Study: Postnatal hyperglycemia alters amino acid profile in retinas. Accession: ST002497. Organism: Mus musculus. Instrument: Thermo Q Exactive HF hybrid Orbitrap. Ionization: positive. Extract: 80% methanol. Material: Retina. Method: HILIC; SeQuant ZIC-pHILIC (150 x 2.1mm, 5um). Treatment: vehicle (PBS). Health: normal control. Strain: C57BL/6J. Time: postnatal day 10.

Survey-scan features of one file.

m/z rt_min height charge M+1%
89.1079 16.78 4.4e4 - -
218.1497 16.78 4.1e4 - -
86.1118 16.81 4.2e4 - -
464.0174 16.88 7.9e4 - -
273.1474 16.88 4.9e4 - -
86.0829 16.88 3.8e4 - -
72.0815 16.92 1.6e5 - -
338.3412 16.95 1.3e5 - -
189.2070 16.95 7.8e4 - -
84.0814 16.95 5.2e4 - -
344.1725 16.97 5.7e4 - -
194.0445 17.00 1.9e5 1 10
258.0604 17.00 1.5e5 1 13
212.0552 17.00 1.3e5 - -
130.0499 17.00 9.4e4 - -
240.0498 17.00 5.3e4 - -
339.1030 17.02 3.3e5 1 11
660.1730 17.02 2.9e5 1 25
276.0709 17.02 2.5e5 1 11
421.1811 17.02 2.0e5 1 20
286.0553 17.02 1.5e5 1 16
401.0498 17.02 8.1e4 1 13
986.1977 17.02 7.7e4 1 38
189.1119 17.02 7.7e4 - -
189.2056 17.02 7.6e4 - -
84.0450 17.02 6.3e4 - -
125.0711 17.02 5.0e4 - -
230.0954 17.02 4.9e4 - -
100.0941 17.02 4.6e4 - -
681.1017 17.02 4.4e4 - -
100.1303 17.02 4.3e4 - -
103.0870 17.02 4.3e4 - -
212.0381 17.02 4.1e4 - -
212.1497 17.02 3.9e4 - -
233.1492 17.02 3.6e4 - -
687.1106 17.05 2.0e5 1 22
425.1396 17.05 1.8e5 1 15
86.0607 17.05 1.1e5 - -
130.0863 17.05 1.0e5 - -
257.1525 17.05 8.9e4 1 11
492.1819 17.05 7.2e4 1 21
423.0318 17.05 5.0e4 - -
190.1565 17.05 4.7e4 - -
555.1465 17.07 1.8e5 1 23
322.1831 17.07 8.9e4 1 17
321.9741 17.07 8.1e4 1 19
189.1135 17.07 6.4e4 - -
367.0438 17.07 5.8e4 - -
308.0905 17.07 5.6e4 - -
144.1018 17.07 4.6e4 - -
709.0926 17.07 4.3e4 1 37
385.7163 17.07 4.0e4 - -
161.1283 17.09 2.5e5 1 6
284.1963 17.09 5.5e4 - -
212.1513 17.09 3.7e4 - -
464.0074 17.11 4.5e4 - -
100.1308 17.13 5.1e4 - -
243.1574 17.16 2.1e5 2 24
388.0222 17.16 1.5e5 - -
83.0861 17.18 1.0e5 - -
410.0042 17.18 4.3e4 - -
485.9993 17.18 3.8e4 - -
100.0947 17.20 4.5e4 - -
152.0916 17.22 5.6e4 - -
236.9978 17.29 5.6e4 - -
183.9744 17.29 3.7e4 - -
164.9299 17.34 2.4e5 - -
220.9251 17.34 7.1e4 - -
186.9117 17.39 6.3e4 - -
262.9064 17.39 4.1e4 - -
142.9480 17.41 3.4e5 - -
217.9499 17.41 4.1e4 - -
242.9070 17.43 4.1e4 - -
218.1497 17.48 5.7e4 - -
191.1388 17.57 1.7e5 - -
134.0943 17.57 3.5e4 - -
70.0658 17.60 1.5e5 - -
102.0918 17.60 4.5e4 - -
155.0790 17.62 3.1e5 1 4
177.0609 17.62 1.2e5 - -
177.0868 17.62 1.0e5 - -
217.0533 17.62 5.0e4 - -
117.0742 17.67 1.7e5 1 6
133.0691 17.69 7.0e4 - -
116.0480 17.69 4.0e4 - -
612.5518 17.76 4.2e4 2 61
612.9100 17.78 6.7e4 - -
659.7476 17.80 1.3e5 - -
714.9772 17.80 8.0e4 - -
612.6233 17.80 4.8e4 - -
659.6710 17.83 9.4e4 - -
659.8250 17.85 1.2e5 - -
612.7662 17.85 7.1e4 - -
660.0565 17.85 4.8e4 - -
714.5593 17.87 1.2e5 3 77
659.9795 17.87 9.7e4 - -
659.9021 17.87 8.8e4 - -
714.4762 17.87 8.4e4 3 157
779.7935 17.87 4.0e4 - -
714.7268 17.92 1.4e5 - -
